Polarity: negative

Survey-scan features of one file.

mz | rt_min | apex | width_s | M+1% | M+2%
421.162 | 4.57 | 2.3e1 | 3 | - | -
352.099 | 4.57 | 2.3e1 | 4 | - | -
564.086 | 4.57 | 1.5e1 | 3 | - | -
931.259 | 4.57 | 2.3e1 | 3 | - | -
387.104 | 4.57 | 2.0e1 | 4 | - | -
919.285 | 4.59 | 1.1e1 | 3 | - | -
369.106 | 4.59 | 5.1e0 | 4 | - | -
637.173 | 4.61 | 1.6e1 | 3 | - | -
681.094 | 4.61 | 1.5e1 | 3 | - | -
776.018 | 4.61 | 9.1e0 | 4 | - | -
790.998 | 4.61 | 6.1e0 | 4 | - | -
174.880 | 4.61 | 5.8e0 | 6 | - | -
114.933 | 4.62 | 9.1e0 | 3 | - | -
117.933 | 4.62 | 8.1e0 | 4 | - | -
206.974 | 4.62 | 7.8e0 | 4 | - | -
721.053 | 4.62 | 6.1e0 | 3 | - | -
806.010 | 4.62 | 4.1e0 | 3 | - | -
292.086 | 4.64 | 5.1e0 | 3 | - | -
633.278 | 4.65 | 3.5e1 | 6 | - | -
907.333 | 4.65 | 2.0e1 | 6 | - | -
146.945 | 4.65 | 8.3e0 | 4 | - | -
973.323 | 4.65 | 7.1e0 | 6 | - | -
618.107 | 4.66 | 1.5e1 | 5 | - | -
262.857 | 4.68 | 7.1e0 | 5 | - | -
607.172 | 4.68 | 2.8e1 | 4 | - | -
474.157 | 4.68 | 2.4e1 | 4 | - | -
609.185 | 4.68 | 1.1e1 | 5 | - | -
765.115 | 4.68 | 5.1e0 | 4 | - | -
718.291 | 4.69 | 1.4e1 | 4 | - | -
620.116 | 4.70 | 3.2e1 | 5 | - | -
173.872 | 4.70 | 1.1e1 | 6 | - | -
100.937 | 4.70 | 1.0e1 | 6 | - | -
518.077 | 4.70 | 8.1e0 | 2 | - | -
118.994 | 4.70 | 7.5e0 | 8 | - | -
823.332 | 4.70 | 5.1e0 | 5 | - | -
722.039 | 4.70 | 4.1e0 | 4 | - | -
183.012 | 4.71 | 9.1e0 | 5 | - | -
759.246 | 4.71 | 6.2e0 | 3 | - | -
563.142 | 4.72 | 2.3e1 | 6 | - | -
777.247 | 4.72 | 1.4e1 | 4 | - | -
